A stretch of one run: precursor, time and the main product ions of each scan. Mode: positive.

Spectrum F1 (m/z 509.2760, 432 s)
509.276 100
184.072 82
453.217 19
104.108 10
373.193 6
374.202 4
341.295 4
124.997 4
454.212 4
367.161 3
158.029 3
113.096 3
233.075 3
240.145 3

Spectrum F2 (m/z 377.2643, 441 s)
289.175 100
375.228 42
335.170 20
249.146 18
255.066 10
333.150 10
336.177 9
237.141 8
353.185 7
334.182 7
279.107 7
277.112 7
134.973 6
153.142 6

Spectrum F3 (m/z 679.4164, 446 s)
679.419 100
184.075 37
375.225 16
351.224 13
185.077 9
351.187 9
560.263 8
326.216 7
124.988 6
677.344 6
349.187 6
247.994 5
325.209 5
242.075 5

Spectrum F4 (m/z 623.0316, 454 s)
540.009 100
623.035 95
477.987 39
558.018 32
393.973 26
475.991 23
413.971 21
455.975 21
415.975 15
541.004 15
331.954 14
289.939 11
353.954 9
351.957 9

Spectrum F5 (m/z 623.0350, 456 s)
540.006 100
623.031 91
477.987 36
558.022 33
393.971 21
455.984 19
415.976 19
475.992 18
457.984 15
413.974 14
331.948 13
355.192 11
541.011 11
184.071 10

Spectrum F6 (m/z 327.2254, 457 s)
327.224 100
135.113 25
97.066 21
122.107 16
108.090 14
248.251 13
149.131 12
177.167 12
107.089 12
125.095 12
121.098 11
152.054 10
192.185 10
233.033 10

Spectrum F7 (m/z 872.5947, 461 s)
184.073 100
689.524 78
690.532 40
813.522 29
814.536 24
872.605 21
381.298 15
814.477 15
146.979 15
518.313 14
691.548 9
459.251 8
815.507 8
185.067 8

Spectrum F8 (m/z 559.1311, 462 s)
559.134 100
184.076 16
184.057 9
225.039 9
357.058 8
217.065 7
199.129 7
184.040 6
174.992 6
557.358 6
556.390 6
269.976 6
267.120 6
382.305 6

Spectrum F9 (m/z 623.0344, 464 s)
623.029 100
540.005 90
477.989 34
558.016 26
475.996 25
455.986 25
393.970 22
415.971 14
331.956 13
413.980 12
541.006 11
351.954 10
411.978 8
290.925 7

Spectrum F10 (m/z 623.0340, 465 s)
540.006 100
623.036 90
477.988 42
558.014 38
393.969 23
475.995 23
413.978 17
541.003 12
455.995 11
415.963 11
455.953 10
457.981 10
331.956 10
289.944 9

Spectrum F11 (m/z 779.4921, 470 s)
184.073 100
421.231 43
779.498 23
421.199 14
721.477 9
422.239 8
598.490 8
185.064 8
722.440 7
577.527 7
381.291 6
117.078 6
599.457 6
186.078 6

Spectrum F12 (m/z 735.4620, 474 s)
184.074 100
421.230 20
623.350 12
337.097 5
185.077 5
724.925 4
327.210 4
689.313 4
623.274 4
314.969 4
183.995 3
365.127 3

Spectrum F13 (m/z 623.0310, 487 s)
540.008 100
623.030 82
477.991 43
558.015 32
393.973 22
415.969 21
455.986 20
541.013 19
475.999 17
413.976 13
171.017 13
331.956 11
457.980 9
352.945 8

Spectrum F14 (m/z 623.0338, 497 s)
623.033 100
540.003 100
477.990 47
558.020 30
393.971 30
455.985 30
475.991 23
415.967 22
351.963 20
413.979 14
541.019 14
331.958 12
393.934 11
457.988 10

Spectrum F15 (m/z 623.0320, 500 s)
540.008 100
623.035 89
477.990 43
558.017 41
393.970 27
476.001 25
455.987 21
415.977 19
413.979 14
557.968 12
416.967 12
541.025 10
331.950 10
226.955 8

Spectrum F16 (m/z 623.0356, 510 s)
623.029 100
540.003 97
477.987 53
415.971 30
393.962 30
558.013 27
475.987 26
413.976 19
287.953 17
455.981 16
301.142 14
351.959 13
226.950 12
353.953 11

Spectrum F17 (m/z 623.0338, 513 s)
540.007 100
623.028 98
558.016 45
477.990 40
393.966 28
475.990 27
541.006 25
455.984 21
415.966 19
331.956 16
289.942 16
413.978 15
329.956 10
457.971 10

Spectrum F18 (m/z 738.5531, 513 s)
184.074 100
738.554 65
554.488 17
216.924 16
226.948 14
421.228 11
682.479 11
185.076 11
678.478 10
270.969 9
200.952 9
558.481 8
135.001 7
422.238 7

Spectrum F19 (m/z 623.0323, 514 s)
540.006 100
623.032 77
477.991 46
558.011 30
393.967 29
455.986 28
413.980 15
475.981 14
540.999 14
415.971 11
416.957 10
353.950 9
331.950 9
351.961 9

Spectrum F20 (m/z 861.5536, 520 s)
184.071 100
527.306 30
471.235 28
415.173 27
416.167 15
528.311 12
472.233 12
226.953 10
737.471 9
200.947 9
675.377 8
613.478 8
163.112 7
611.458 7

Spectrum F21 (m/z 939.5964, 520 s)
939.593 100
937.565 11
184.074 8
200.952 6
226.948 6
146.979 3
661.417 3
421.231 3
216.924 2
292.290 2
937.300 2
158.964 2
639.489 2
462.870 1

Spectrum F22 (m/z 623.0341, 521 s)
540.006 100
623.029 92
477.987 34
557.998 27
393.962 25
455.981 25
226.949 22
415.972 20
475.989 17
216.918 16
541.008 15
413.976 12
395.967 10
336.949 9

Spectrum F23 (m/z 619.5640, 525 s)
540.006 100
477.988 39
558.021 36
455.987 21
257.246 21
475.995 20
415.973 16
477.937 13
393.980 13
541.012 12
351.964 12
247.238 11
413.973 11
557.964 11

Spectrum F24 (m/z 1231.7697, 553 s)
1231.777 100
1158.690 57
1199.775 50
1157.696 44
1198.799 33
1198.737 23
1159.658 18
1199.702 16
1175.726 14
1118.626 14
1176.722 13
1117.610 13
1156.682 13
1159.717 13

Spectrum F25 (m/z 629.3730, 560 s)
629.366 100
560.498 19
158.961 10
226.938 9
216.920 9
561.503 9
321.142 8
260.979 6
301.037 6
141.980 6
301.142 6
259.000 6
327.229 6
443.087 6

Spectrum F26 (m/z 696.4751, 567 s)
560.496 100
561.502 35
226.949 22
561.447 11
421.232 10
562.484 7
200.953 6
162.047 6
158.964 5
164.913 5
218.906 5
434.965 4
299.183 4
311.284 3

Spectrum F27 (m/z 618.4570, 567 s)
560.500 100
540.005 65
164.916 59
477.986 44
561.498 41
475.984 35
539.965 34
413.964 28
455.960 27
158.963 26
142.940 25
415.958 25
218.912 21
216.924 21

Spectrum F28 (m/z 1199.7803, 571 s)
1199.774 100
1197.766 12
1197.596 2
676.361 1
1197.403 1
900.614 1
842.372 1
1197.493 1

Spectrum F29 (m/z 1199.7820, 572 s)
1199.782 100
1197.761 8
1197.698 3
731.389 1
563.223 1

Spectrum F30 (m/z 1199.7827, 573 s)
1199.780 100
1197.778 7
362.927 2
725.545 2
294.902 2

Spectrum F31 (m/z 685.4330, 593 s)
685.433 100

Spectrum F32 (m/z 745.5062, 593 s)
685.427 100
686.437 55
200.955 27
687.436 18
184.070 13
270.973 9
134.997 8
226.949 8
158.959 7
216.907 6
421.220 6
686.313 5
336.930 5
200.922 4

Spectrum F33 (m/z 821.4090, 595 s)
685.436 100
686.432 42
687.441 12
421.227 8
226.950 6
216.920 5
157.087 3
158.096 3
421.185 3
422.236 3
688.427 2
218.919 2
727.476 2
703.433 2

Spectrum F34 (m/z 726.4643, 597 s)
685.433 100
686.437 45
687.439 11
588.532 7
589.530 3

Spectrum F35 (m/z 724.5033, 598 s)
685.433 100
686.437 30
588.530 13
589.538 6
687.444 5
542.490 2

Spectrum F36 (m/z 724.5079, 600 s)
685.434 100
686.440 38
588.532 15
589.539 7
687.439 4
226.947 3
542.488 3
666.486 3
666.455 2

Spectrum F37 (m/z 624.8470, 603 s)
622.033 100
226.947 76
216.922 68
623.036 32
158.963 32
218.922 25
421.231 21
270.976 14
540.010 12
557.993 12
135.001 10
351.934 9
200.953 9
477.970 8

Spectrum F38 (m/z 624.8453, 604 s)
622.030 100
226.950 47
216.924 39
623.031 21
539.995 19
158.966 19
218.918 11
421.238 11
455.991 8
477.999 8
415.960 7
200.952 6
421.190 6
270.971 5

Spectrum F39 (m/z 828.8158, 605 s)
226.948 100
216.922 63
420.885 26
352.889 25
158.965 24
200.950 19
362.929 17
135.003 16
430.913 15
354.900 13
421.224 13
218.915 12
270.976 12
294.948 11

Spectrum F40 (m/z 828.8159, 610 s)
226.953 100
216.923 33
158.965 18
352.896 16
420.879 14
294.938 13
354.901 11
301.142 10
362.927 9
218.920 9
421.231 8
270.978 8
553.455 7
336.925 6

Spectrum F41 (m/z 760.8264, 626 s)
226.951 100
216.922 51
158.963 33
421.230 25
218.920 15
270.978 14
352.906 13
420.884 11
184.072 10
354.901 10
135.000 7
227.954 7
422.232 6
294.924 6

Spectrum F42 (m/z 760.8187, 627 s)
226.950 100
216.922 43
158.965 28
184.075 24
421.224 22
352.898 15
321.153 9
270.979 9
200.947 8
227.952 8
354.882 7
294.934 6
218.906 6
421.179 6

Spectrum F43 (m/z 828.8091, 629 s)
226.950 100
216.922 54
352.900 31
218.919 31
158.962 25
420.893 18
362.937 17
294.938 11
284.912 11
352.865 11
488.879 9
556.861 9
421.229 9
354.901 8

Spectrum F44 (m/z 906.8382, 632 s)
226.951 100
362.921 36
430.918 32
294.936 14
216.923 12
158.967 8
498.901 7
836.675 5
566.873 5
200.953 5
352.896 4
218.914 4
298.028 4
176.072 3

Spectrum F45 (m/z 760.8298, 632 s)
226.948 100
352.898 39
216.921 32
421.228 29
420.883 27
294.939 23
362.923 21
218.914 13
184.075 12
158.961 10
422.882 9
227.952 8
430.904 8
488.864 7

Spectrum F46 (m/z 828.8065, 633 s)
226.949 100
216.921 27
158.966 19
421.232 15
352.896 13
362.929 12
270.979 11
430.916 10
135.000 10
227.957 10
420.870 10
354.886 8
218.929 8
286.911 6

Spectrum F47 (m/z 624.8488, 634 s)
622.033 100
226.951 60
216.923 41
421.235 25
158.964 22
218.921 18
477.999 14
540.005 11
623.017 11
135.007 9
226.905 9
321.140 8
200.957 7
558.007 6

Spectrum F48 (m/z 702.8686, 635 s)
226.952 100
184.075 27
158.963 24
362.931 7
227.956 4
430.914 4
135.002 3
294.946 2

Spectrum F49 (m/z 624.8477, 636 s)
622.029 100
226.954 52
216.924 41
158.964 26
623.025 21
421.227 20
218.921 15
540.002 12
352.902 8
294.930 7
150.933 5
622.927 5
362.935 5
541.005 5

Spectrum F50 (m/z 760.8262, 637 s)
226.951 100
421.235 36
352.896 29
216.919 20
158.963 19
421.202 14
362.924 14
420.880 13
422.215 12
354.893 10
430.907 10
422.883 9
218.918 8
284.910 8

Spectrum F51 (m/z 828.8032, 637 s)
226.946 100
216.922 39
352.890 27
218.918 18
420.890 18
294.943 18
158.965 16
362.927 13
421.233 11
430.906 10
270.957 10
354.894 9
158.921 9
284.919 8

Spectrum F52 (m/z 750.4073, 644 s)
709.381 100
710.386 73
711.380 54
226.950 31
270.977 20
712.374 18
158.962 15
616.565 12
711.290 11
135.002 10
421.234 9
713.391 8
216.922 7
284.910 7

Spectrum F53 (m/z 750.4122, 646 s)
709.393 100
710.371 58
711.373 48
270.982 29
226.949 27
216.918 24
421.231 19
711.311 18
135.000 17
218.921 12
158.964 11
712.357 11
616.546 8
712.305 8

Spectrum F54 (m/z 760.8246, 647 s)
226.954 100
421.232 62
216.921 42
352.897 30
420.898 21
362.928 17
430.909 14
294.937 13
270.976 12
158.968 12
284.917 12
420.861 12
488.878 11
354.891 10

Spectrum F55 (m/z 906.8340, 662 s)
226.952 100
362.926 47
430.909 31
294.944 27
227.956 15
498.915 14
158.965 11
566.903 11
363.935 7
634.843 6
432.911 6
216.926 5
254.132 5
379.925 5

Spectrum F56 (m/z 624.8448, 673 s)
622.031 100
421.232 32
226.951 28
216.918 21
158.961 14
623.037 12
622.998 12
621.921 10
134.999 10
421.190 9
422.228 7
218.923 7
200.953 6
321.135 6

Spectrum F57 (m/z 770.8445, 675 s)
226.950 100
158.964 17
362.923 12
294.938 10
430.909 7
227.957 5
421.228 3
298.019 3
362.876 3
228.950 2

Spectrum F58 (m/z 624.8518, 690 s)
622.029 100
421.236 54
226.953 30
623.042 25
264.265 17
216.929 14
621.934 11
158.967 11
622.982 9
218.915 9
393.978 6
539.999 6
621.885 5
221.061 5

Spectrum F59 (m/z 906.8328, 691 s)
226.951 100
362.924 32
430.915 28
294.940 10
158.964 7
362.865 5
498.852 5
498.899 4
270.984 4
156.948 4
228.920 3
227.960 3
431.917 3
430.853 3

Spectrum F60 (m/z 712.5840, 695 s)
644.599 100
645.594 56
226.951 14
646.593 10
644.419 7
421.228 6
135.001 6
421.259 5
226.928 4
158.968 4
244.982 4
140.976 4
284.904 4
265.229 3

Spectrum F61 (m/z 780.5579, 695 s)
644.588 100
645.600 38
184.072 36
226.950 24
135.000 11
646.600 7
158.965 6
421.229 6
437.159 6
645.426 5
645.532 5
362.919 5
146.982 5
176.074 5

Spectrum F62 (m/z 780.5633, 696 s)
644.589 100
645.598 69
184.072 58
226.945 22
646.600 19
644.497 14
200.940 9
644.420 9
645.486 8
421.233 7
158.968 7
135.006 6
370.996 6
343.061 5

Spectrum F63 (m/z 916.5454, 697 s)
226.950 100
158.965 29
644.594 27
227.965 9
351.261 7
315.005 7
294.929 6
437.179 5
852.707 5
362.928 5
270.969 5
325.189 4
353.049 4
367.003 4

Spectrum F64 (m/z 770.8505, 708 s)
226.950 100
158.963 19
362.924 12
227.957 6
430.916 5
294.936 4

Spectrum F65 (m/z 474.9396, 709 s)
135.002 100
158.963 13
200.954 13
270.947 12
270.975 12
132.989 11
134.965 8
204.062 7
473.332 7
134.016 6
473.258 6
107.957 6
472.323 6
367.177 6

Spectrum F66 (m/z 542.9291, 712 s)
135.003 100
200.951 19
270.975 13
132.991 10
134.021 9
136.006 7
256.259 5
184.980 5
269.998 5
191.096 4

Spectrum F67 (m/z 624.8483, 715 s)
622.029 100
421.234 58
623.032 32
226.946 27
216.921 15
422.237 14
264.268 11
270.977 11
135.002 10
623.318 9
226.905 9
421.151 9
134.988 8
621.904 8

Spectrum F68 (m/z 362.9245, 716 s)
158.962 100
226.950 20
158.926 15
361.244 12
361.103 11
226.919 6
156.982 6
226.841 6
243.092 6
159.979 5

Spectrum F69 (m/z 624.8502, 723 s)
622.032 100
421.230 48
226.949 44
216.925 24
158.964 24
623.017 18
623.041 18
540.002 14
621.944 10
264.274 10
135.004 8
270.979 7
349.962 6
352.905 6

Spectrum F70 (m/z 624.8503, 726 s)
622.022 100
226.949 59
216.922 39
158.961 23
623.038 19
218.922 14
621.939 12
421.229 11
622.939 7
227.961 6
352.902 6
420.876 5
200.947 5
540.021 5

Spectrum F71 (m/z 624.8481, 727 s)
622.020 100
226.951 53
216.920 46
158.963 45
218.920 19
623.023 18
421.232 15
540.016 14
421.210 13
294.934 12
200.948 11
539.984 10
477.995 8
557.959 7

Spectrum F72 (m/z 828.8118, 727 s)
226.950 100
216.917 31
420.886 22
200.954 20
135.002 15
218.916 15
422.886 15
146.985 13
352.889 13
294.942 12
362.919 12
645.426 11
645.482 11
184.070 11

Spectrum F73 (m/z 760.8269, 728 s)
226.949 100
184.072 76
216.923 72
158.955 24
218.922 23
421.223 21
352.893 20
185.072 16
200.959 15
294.943 14
420.887 13
226.904 13
270.980 10
362.926 9

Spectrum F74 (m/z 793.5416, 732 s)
542.487 100
666.485 100
725.555 72
226.950 46
667.482 44
543.494 38
726.562 32
146.983 31
158.962 14
184.075 14
200.953 10
544.495 9
668.481 9
727.573 9

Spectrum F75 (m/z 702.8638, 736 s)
226.951 100
184.073 96
158.964 19
362.924 10
185.078 6
227.957 6
430.916 5
200.955 3
294.940 3

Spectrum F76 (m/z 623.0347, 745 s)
540.002 100
623.033 94
477.988 39
558.015 35
475.996 25
455.987 22
393.965 20
351.964 14
413.977 13
289.945 12
541.009 12
415.970 10
331.958 7
557.948 7

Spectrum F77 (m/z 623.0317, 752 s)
540.005 100
623.033 94
558.015 39
477.987 36
475.995 23
393.971 22
415.975 15
331.953 14
455.985 13
413.974 13
541.006 12
351.965 8
289.941 8
457.985 6

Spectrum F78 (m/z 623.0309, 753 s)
540.003 100
623.035 94
477.988 41
558.017 30
475.992 26
393.968 23
413.975 17
455.989 16
541.007 15
331.952 12
351.957 11
415.973 11
457.983 9
289.943 6

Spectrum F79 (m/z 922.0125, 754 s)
922.020 100
301.141 20
296.869 4
236.916 4
628.221 4
421.228 4
705.128 4
540.006 3
487.210 3
677.986 3
321.015 3
622.015 3
689.789 3
809.176 3

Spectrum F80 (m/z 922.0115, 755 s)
922.010 100
301.140 24
622.041 8
343.168 4
302.144 4
699.839 3
774.917 3
857.567 3
297.928 3
807.718 3
751.544 3

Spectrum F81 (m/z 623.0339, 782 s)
540.006 100
623.031 94
477.990 41
558.017 33
455.985 23
475.996 23
393.969 22
415.970 18
413.976 17
331.951 14
351.959 13
541.008 12
289.944 9
287.947 7

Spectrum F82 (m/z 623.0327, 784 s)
540.006 100
623.031 93
477.989 41
558.017 37
393.971 24
475.994 24
455.987 23
413.975 19
415.972 13
541.010 12
331.953 11
351.962 10
289.943 8
457.987 6

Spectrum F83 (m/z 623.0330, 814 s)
540.006 100
623.034 98
558.016 39
477.988 39
393.968 27
475.992 24
455.986 20
415.970 16
331.954 16
413.976 13
541.008 13
351.960 9
289.946 9
478.986 8

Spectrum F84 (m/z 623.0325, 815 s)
540.007 100
623.033 95
477.989 40
558.017 32
455.990 23
475.993 23
393.970 23
415.970 15
413.976 14
331.952 13
541.006 12
351.960 10
457.982 9
289.942 8

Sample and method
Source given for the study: animalia
MS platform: maXis
Preparation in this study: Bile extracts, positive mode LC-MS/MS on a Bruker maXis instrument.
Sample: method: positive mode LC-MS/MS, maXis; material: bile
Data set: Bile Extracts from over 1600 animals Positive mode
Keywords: Bile Acids, Animals, Bile Salts
